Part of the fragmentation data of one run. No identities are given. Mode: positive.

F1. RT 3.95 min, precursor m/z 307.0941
119.0808 [21%] / 121.0504 [9%] / 123.0764 [9%] / 125.0896 [12%] / 141.0879 [11%] /
147.0796 [11%] / 147.1133 [11%] / 149.0880 [10%] / 151.1108 [9%] / 152.0585 [13%] /
153.0882 [9%] / 161.0580 [9%] / 161.0955 [22%] / 161.1296 [22%] / 163.0723 [14%] /
165.0879 [12%] / 167.1028 [14%] / 181.1120 [15%] / 189.1111 [11%] / 191.1023 [9%] /
193.1221 [14%] / 209.1559 [10%] / 241.1403 [10%] / 245.1884 [15%] / 255.1771 [11%] /
263.2027 [22%] / 273.1863 [24%] / 276.1515 [11%] / 283.0395 [14%] / 289.1221 [11%] /
289.2133 [10%] / 290.1866 [19%] / 291.1981 [33%] / 305.1726 [26%] / 305.2246 [17%] /
307.0944 [100%]

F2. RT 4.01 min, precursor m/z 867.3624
146.1070 [1%] / 268.2643 [9%] / 269.2648 [2%] / 305.1944 [2%] / 365.2123 [3%] /
366.2166 [1%] / 367.2131 [1%] / 369.1999 [2%] / 371.3257 [7%] / 372.3337 [2%] /
393.2990 [1%] / 437.1976 [3%] / 463.2521 [1%] / 510.3341 [1%] / 537.3073 [1%] /
539.3001 [1%] / 551.3268 [2%] / 553.3044 [2%] / 555.2627 [2%] / 556.2562 [2%] /
556.3041 [1%] / 559.3323 [1%] / 573.3613 [1%] / 687.3017 [1%] / 747.3204 [6%] /
807.3422 [14%] / 807.4379 [1%] / 808.3417 [9%] / 809.3510 [3%] / 817.6793 [1%] /
863.4976 [2%] / 864.4454 [2%] / 864.5486 [1%] / 865.4783 [1%] / 865.5289 [2%] /
867.3624 [100%]

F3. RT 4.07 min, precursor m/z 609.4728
81.0640 [8%] / 123.1124 [9%] / 137.1289 [8%] / 141.1256 [8%] / 149.1289 [12%] /
161.1313 [7%] / 173.1152 [20%] / 177.1240 [15%] / 189.1123 [9%] / 195.1369 [28%] /
209.1496 [8%] / 213.1448 [14%] / 261.2205 [11%] / 263.2320 [7%] / 277.2154 [100%] /
278.2158 [8%] / 279.2303 [59%] / 280.2400 [10%] / 295.2274 [89%] / 296.2276 [22%] /
297.2422 [41%] / 401.3447 [15%] / 417.3255 [7%] / 418.3402 [9%] / 419.3540 [14%] /
420.3567 [8%] / 427.3509 [14%] / 471.3509 [8%] / 473.3596 [9%] / 489.3551 [9%] /
491.3709 [10%] / 606.4070 [10%] / 607.2981 [7%] / 607.3508 [11%] / 607.3773 [11%] /
607.4407 [11%]

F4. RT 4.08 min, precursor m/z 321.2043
97.0971 [3%] / 125.0923 [3%] / 130.0396 [2%] / 133.0630 [3%] / 138.0423 [3%] /
149.0816 [3%] / 151.0696 [3%] / 155.0254 [8%] / 158.0676 [3%] / 159.1201 [3%] /
174.1360 [3%] / 176.0806 [7%] / 177.1267 [3%] / 179.0811 [3%] / 180.1123 [2%] /
185.1489 [3%] / 189.1149 [3%] / 194.1276 [3%] / 217.1251 [3%] / 218.1427 [3%] /
222.1496 [3%] / 227.0885 [3%] / 229.0745 [3%] / 237.1548 [4%] / 241.0789 [2%] /
277.2153 [4%] / 287.1656 [4%] / 294.1304 [4%] / 299.0558 [2%] / 302.2258 [6%] /
303.2286 [2%] / 305.1816 [4%] / 317.9135 [2%] / 319.1787 [8%] / 319.2256 [5%] /
321.2050 [100%]

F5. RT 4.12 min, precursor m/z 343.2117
95.0812 [11%] / 99.0770 [19%] / 105.0297 [18%] / 107.0804 [8%] / 109.0973 [13%] /
119.0838 [13%] / 122.1039 [8%] / 123.1132 [16%] / 125.0930 [24%] / 133.0983 [41%] /
135.1158 [17%] / 137.0892 [18%] / 149.0563 [13%] / 151.1077 [54%] / 152.1109 [12%] /
155.1065 [57%] / 163.0718 [100%] / 163.1083 [33%] / 165.1223 [8%] / 169.1215 [21%] /
171.1046 [9%] / 172.9411 [8%] / 173.1140 [12%] / 189.1108 [17%] / 209.1237 [10%] /
215.1263 [56%] / 216.1315 [23%] / 225.1345 [12%] / 227.1265 [44%] / 325.2020 [89%] /
326.1927 [15%] / 326.2258 [12%] / 341.1804 [15%] / 341.1993 [20%] / 341.2656 [10%] /
343.2097 [17%]

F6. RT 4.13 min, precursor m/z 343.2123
85.0587 [7%] / 97.0676 [6%] / 99.0739 [11%] / 104.0262 [6%] / 105.0296 [21%] /
121.0989 [19%] / 125.0933 [25%] / 127.1056 [7%] / 135.1112 [11%] / 137.0951 [11%] /
141.0875 [9%] / 151.1090 [13%] / 155.1029 [13%] / 161.0605 [7%] / 163.0743 [100%] /
163.1107 [17%] / 164.0764 [17%] / 169.0707 [13%] / 169.1199 [10%] / 170.1224 [8%] /
172.9380 [7%] / 173.1169 [14%] / 181.1185 [29%] / 184.1317 [7%] / 185.0749 [8%] /
190.1687 [6%] / 224.1684 [6%] / 227.1275 [40%] / 260.0946 [6%] / 269.1815 [7%] /
277.2179 [10%] / 277.3315 [7%] / 325.1671 [7%] / 325.2056 [28%] / 326.2050 [10%] /
343.2130 [14%]

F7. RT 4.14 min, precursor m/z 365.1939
97.0586 [11%] / 119.0807 [11%] / 121.0986 [14%] / 135.1139 [22%] / 169.1109 [12%] /
180.0910 [10%] / 189.1289 [14%] / 190.9316 [11%] / 190.9556 [13%] / 195.0927 [12%] /
197.0850 [14%] / 205.1568 [13%] / 209.1209 [17%] / 209.1460 [10%] / 227.1257 [11%] /
233.0244 [14%] / 233.1925 [12%] / 237.1059 [28%] / 238.0836 [11%] / 243.0994 [11%] /
247.1299 [13%] / 249.0799 [12%] / 249.1453 [25%] / 277.2190 [11%] / 303.1947 [14%] /
323.1263 [11%] / 331.2210 [27%] / 336.2169 [12%] / 339.1863 [11%] / 343.2136 [19%] /
347.2604 [16%] / 350.2422 [15%] / 363.1158 [18%] / 363.2122 [46%] / 363.2519 [12%] /
365.1969 [100%]

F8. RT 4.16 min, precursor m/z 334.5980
105.0292 [27%] / 106.0348 [2%] / 149.0565 [100%] / 150.0606 [40%] / 151.0630 [5%] /
160.9905 [3%] / 178.9982 [9%] / 197.0117 [6%] / 215.0216 [5%] / 249.0409 [4%] /
267.0525 [3%] / 273.0778 [4%] / 285.0644 [6%]

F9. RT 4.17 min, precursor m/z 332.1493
105.0289 [5%] / 149.0569 [100%] / 150.0606 [13%]

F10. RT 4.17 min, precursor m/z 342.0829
99.0750 [3%] / 105.0292 [96%] / 149.0575 [100%] / 150.0619 [11%] / 151.0649 [4%] /
151.1101 [3%] / 163.0740 [16%] / 182.9777 [7%] / 187.0193 [2%] / 195.1548 [2%] /
200.9841 [4%] / 204.9668 [3%] / 212.9831 [9%] / 213.1594 [2%] / 213.9865 [2%] /
220.9890 [7%] / 225.1502 [2%] / 226.9854 [3%] / 230.9953 [2%] / 238.9989 [27%] /
265.0132 [21%] / 266.0140 [4%] / 267.0049 [5%] / 279.2339 [3%] / 280.9991 [3%] /
281.0370 [6%] / 282.0304 [3%] / 283.0256 [95%] / 284.0312 [16%] / 285.0232 [9%] /
323.1899 [2%] / 323.2594 [3%] / 339.1068 [2%] / 340.0873 [3%] / 340.1131 [11%] /
342.0802 [20%]

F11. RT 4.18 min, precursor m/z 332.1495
105.0288 [8%] / 149.0570 [100%] / 150.0608 [11%] / 269.2668 [5%]

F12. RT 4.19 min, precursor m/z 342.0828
105.0283 [71%] / 106.0304 [4%] / 109.0933 [3%] / 123.0771 [4%] / 149.0570 [100%] /
150.0608 [14%] / 152.9647 [4%] / 163.0736 [30%] / 182.9740 [3%] / 200.9814 [4%] /
201.1507 [5%] / 212.9823 [4%] / 220.9887 [6%] / 239.0020 [8%] / 239.9967 [4%] /
263.0299 [2%] / 263.0754 [3%] / 265.0125 [20%] / 266.0189 [3%] / 267.0197 [3%] /
277.1830 [2%] / 281.0305 [11%] / 282.0342 [3%] / 283.0251 [77%] / 284.0352 [3%] /
285.0226 [4%] / 287.0199 [3%] / 307.2237 [2%] / 323.2050 [3%] / 323.2604 [3%] /
324.2539 [3%] / 326.2401 [4%] / 340.1152 [14%] / 340.2401 [4%] / 340.3600 [3%] /
342.0808 [16%]

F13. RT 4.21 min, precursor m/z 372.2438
84.0781 [1%] / 85.0009 [1%] / 99.0748 [1%] / 105.0629 [1%] / 127.1130 [1%] /
129.0719 [1%] / 147.1140 [2%] / 149.0570 [13%] / 150.0586 [1%] / 166.1185 [1%] /
171.1009 [1%] / 183.1358 [1%] / 185.1204 [1%] / 191.0799 [1%] / 195.0537 [1%] /
209.1158 [2%] / 218.0700 [1%] / 221.1014 [1%] / 233.0955 [1%] / 256.1024 [1%] /
268.2656 [4%] / 293.1768 [1%] / 293.2124 [1%] / 297.2472 [1%] / 301.2481 [1%] /
315.1287 [1%] / 335.6633 [1%] / 339.1116 [1%] / 340.1821 [1%] / 341.1895 [1%] /
351.1851 [1%] / 356.2133 [5%] / 357.2144 [3%] / 360.1740 [1%] / 370.2927 [1%] /
372.2442 [100%]

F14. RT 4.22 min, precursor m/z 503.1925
99.0413 [2%] / 105.0272 [3%] / 149.0568 [100%] / 150.0607 [13%] / 193.0844 [15%] /
293.1009 [9%] / 294.1067 [3%] / 337.1281 [9%] / 338.1322 [4%] / 501.2849 [5%] /
501.3141 [4%]

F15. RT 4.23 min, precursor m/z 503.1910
99.0384 [2%] / 105.0285 [5%] / 149.0573 [100%] / 150.0598 [11%] / 151.0627 [2%] /
163.0741 [2%] / 193.0833 [17%] / 293.1016 [11%] / 337.1265 [12%] / 338.1308 [2%] /
501.2436 [2%] / 501.2781 [3%] / 501.3408 [3%]

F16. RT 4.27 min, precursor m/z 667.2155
233.0779 [6%] / 333.2048 [3%] / 334.2073 [2%] / 335.2216 [8%] / 337.1046 [100%] /
337.2306 [3%] / 338.1087 [18%] / 339.1128 [3%] / 339.2520 [5%] / 351.1815 [2%] /
351.2135 [3%] / 353.1016 [14%] / 353.2257 [3%] / 354.1070 [2%] / 373.2173 [2%] /
664.2875 [3%] / 664.3986 [2%] / 665.3342 [2%] / 665.3865 [5%] / 665.4493 [4%]

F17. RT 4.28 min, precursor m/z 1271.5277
529.2925 [1%] / 649.3450 [1%] / 664.3531 [1%] / 830.3952 [1%] / 912.3986 [1%] /
920.3271 [1%] / 971.4262 [1%] / 1031.4391 [1%] / 1091.4584 [3%] / 1092.4781 [1%] /
1151.4912 [3%] / 1152.4957 [2%] / 1154.5084 [1%] / 1211.5128 [7%] / 1212.4393 [1%] /
1212.5166 [3%] / 1213.5011 [1%] / 1267.5597 [1%] / 1268.5701 [1%] / 1271.5269 [100%]

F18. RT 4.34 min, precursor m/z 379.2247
97.0941 [4%] / 99.0753 [4%] / 103.0426 [4%] / 121.0988 [8%] / 125.0950 [6%] /
135.1154 [6%] / 165.0835 [4%] / 175.0137 [100%] / 175.1451 [6%] / 176.0186 [7%] /
193.0245 [28%] / 194.0320 [5%] / 207.1336 [6%] / 209.1133 [5%] / 218.1012 [7%] /
227.1308 [6%] / 237.2200 [4%] / 249.0885 [58%] / 251.1753 [4%] / 267.0978 [5%] /
293.1833 [4%] / 305.1529 [18%] / 311.7594 [4%] / 319.2234 [4%] / 323.1572 [25%] /
324.1718 [6%] / 333.2104 [4%] / 336.2548 [4%] / 337.7225 [4%] / 344.1960 [5%] /
346.9830 [5%] / 362.2388 [7%] / 363.2679 [8%] / 377.1274 [5%] / 377.2276 [35%] /
379.2199 [65%]

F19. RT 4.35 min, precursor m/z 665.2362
333.2019 [8%] / 334.2048 [4%] / 335.1260 [3%] / 335.2223 [3%] / 337.1051 [60%] /
338.1085 [11%] / 351.1207 [100%] / 352.1238 [28%] / 353.1255 [3%] / 353.2461 [2%] /
663.4353 [7%]

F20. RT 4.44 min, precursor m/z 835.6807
137.1298 [3%] / 173.1314 [2%] / 209.1523 [2%] / 261.2227 [3%] / 265.2132 [2%] /
277.2140 [2%] / 279.2312 [58%] / 280.2344 [10%] / 291.2325 [2%] / 361.3084 [2%] /
363.3229 [2%] / 373.3157 [2%] / 375.3246 [3%] / 385.3103 [2%] / 387.3264 [4%] /
389.3423 [6%] / 401.3409 [3%] / 433.3332 [2%] / 437.3424 [2%] / 445.3348 [2%] /
447.3446 [4%] / 459.3456 [3%] / 461.3630 [3%] / 462.3669 [2%] / 555.4401 [7%] /
556.4465 [2%] / 557.4544 [9%] / 558.4614 [4%] / 581.4578 [2%] / 595.4673 [2%] /
799.6559 [2%] / 800.6532 [2%] / 817.6682 [4%] / 818.6735 [2%] / 833.6689 [2%] /
835.6798 [100%]

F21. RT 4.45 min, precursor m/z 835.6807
137.1289 [5%] / 173.1311 [3%] / 209.1532 [3%] / 219.2142 [2%] / 223.1699 [2%] /
243.2066 [2%] / 277.2143 [3%] / 279.2315 [51%] / 280.2373 [14%] / 293.2523 [2%] /
305.2486 [2%] / 361.3068 [2%] / 373.3145 [2%] / 374.3104 [2%] / 375.3222 [4%] /
387.3304 [4%] / 388.3295 [3%] / 389.3423 [4%] / 435.3524 [2%] / 447.3408 [3%] /
459.3454 [5%] / 461.3622 [4%] / 473.3651 [2%] / 539.2834 [2%] / 555.4443 [7%] /
556.4373 [2%] / 557.4526 [9%] / 558.4637 [4%] / 577.4772 [2%] / 581.4557 [2%] /
724.5697 [2%] / 817.6681 [6%] / 818.6702 [4%] / 831.5052 [3%] / 833.4454 [3%] /
835.6818 [100%]

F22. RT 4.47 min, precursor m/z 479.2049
81.0540 [4%] / 85.0595 [7%] / 107.0874 [4%] / 123.0772 [4%] / 125.0905 [9%] /
149.0587 [6%] / 157.0960 [5%] / 163.0716 [3%] / 185.0841 [4%] / 258.1695 [4%] /
259.1686 [4%] / 275.2000 [4%] / 277.2097 [4%] / 279.1545 [4%] / 291.1956 [4%] /
293.2087 [3%] / 321.2041 [4%] / 345.2075 [7%] / 389.1774 [3%] / 403.2394 [3%] /
415.2830 [3%] / 424.3604 [5%] / 440.9674 [5%] / 442.3211 [3%] / 444.2769 [3%] /
459.2970 [4%] / 461.2846 [10%] / 461.3311 [7%] / 463.2696 [4%] / 463.2974 [4%] /
465.3806 [4%] / 476.3763 [4%] / 477.2751 [22%] / 477.3113 [15%] / 477.3634 [4%] /
479.2055 [100%]

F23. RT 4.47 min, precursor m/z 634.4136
87.0374 [3%] / 89.0537 [3%] / 125.0965 [3%] / 142.0840 [6%] / 154.0837 [6%] /
155.0885 [3%] / 172.0890 [2%] / 177.1213 [3%] / 277.2192 [2%] / 293.2111 [4%] /
294.2188 [2%] / 295.2361 [4%] / 335.2073 [2%] / 337.0989 [2%] / 337.1239 [2%] /
365.1346 [100%] / 366.1373 [19%] / 367.1431 [3%] / 424.3403 [4%] / 436.3347 [7%] /
437.3481 [4%] / 454.3541 [48%] / 455.3570 [15%] / 459.3251 [2%] / 472.3557 [5%] /
616.3938 [3%] / 617.4170 [3%] / 631.3901 [5%] / 632.3687 [17%] / 632.8732 [15%]

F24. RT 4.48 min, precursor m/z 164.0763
105.0292 [100%] / 106.0323 [13%] / 164.0762 [35%]

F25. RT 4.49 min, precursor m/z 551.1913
105.0284 [5%] / 149.0569 [100%] / 150.0605 [10%] / 193.0855 [37%] / 194.0885 [6%] /
341.1022 [7%] / 385.1331 [2%] / 548.3768 [5%] / 549.3392 [4%] / 549.3694 [3%]

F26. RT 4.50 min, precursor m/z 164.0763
105.0296 [100%] / 105.9797 [3%] / 106.0308 [8%] / 123.0761 [3%] / 135.0489 [2%] /
164.0741 [34%]

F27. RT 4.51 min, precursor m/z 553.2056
87.0395 [1%] / 89.0536 [1%] / 90.0564 [1%] / 105.0277 [1%] / 121.0621 [1%] /
124.0785 [1%] / 133.0818 [2%] / 146.0895 [2%] / 149.0564 [20%] / 150.0611 [2%] /
163.0718 [1%] / 164.0762 [1%] / 171.1092 [1%] / 177.1076 [3%] / 193.0852 [5%] /
195.1035 [1%] / 239.0927 [1%] / 254.1428 [1%] / 261.1115 [6%] / 317.2085 [1%] /
333.0938 [6%] / 334.1013 [1%] / 341.0996 [1%] / 385.1660 [1%] / 386.1006 [1%] /
408.1963 [1%] / 537.3447 [1%] / 549.8095 [2%] / 550.0711 [1%] / 550.3323 [2%] /
550.6617 [3%] / 551.2751 [2%] / 551.3224 [6%] / 551.5704 [4%] / 551.6511 [2%] /
553.2041 [100%]

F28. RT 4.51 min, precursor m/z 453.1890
113.0916 [1%] / 133.1090 [1%] / 135.1130 [1%] / 141.0892 [1%] / 143.0329 [1%] /
157.0840 [1%] / 159.1143 [1%] / 161.1346 [1%] / 163.1323 [3%] / 189.1127 [1%] /
195.1016 [1%] / 207.1616 [1%] / 209.1491 [1%] / 225.0039 [1%] / 274.1738 [1%] /
278.2145 [1%] / 283.1591 [1%] / 287.2009 [1%] / 293.2097 [1%] / 307.2273 [1%] /
309.1962 [1%] / 311.2491 [1%] / 313.1647 [1%] / 317.1993 [1%] / 318.1956 [1%] /
327.2441 [1%] / 331.1589 [1%] / 386.2100 [1%] / 435.3183 [1%] / 437.3212 [1%] /
450.2932 [1%] / 451.1753 [1%] / 451.2245 [1%] / 451.2625 [1%] / 451.3062 [5%] /
453.1894 [100%]

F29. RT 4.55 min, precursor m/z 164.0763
105.0289 [100%] / 106.0324 [11%] / 164.0766 [35%]

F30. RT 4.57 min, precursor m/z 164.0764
105.0291 [100%] / 106.0326 [9%] / 164.0763 [32%]

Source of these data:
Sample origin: Homo sapiens
Instrument: maXis
Material: skin
Clinical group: healthy
Dataset: DrugMetabolism
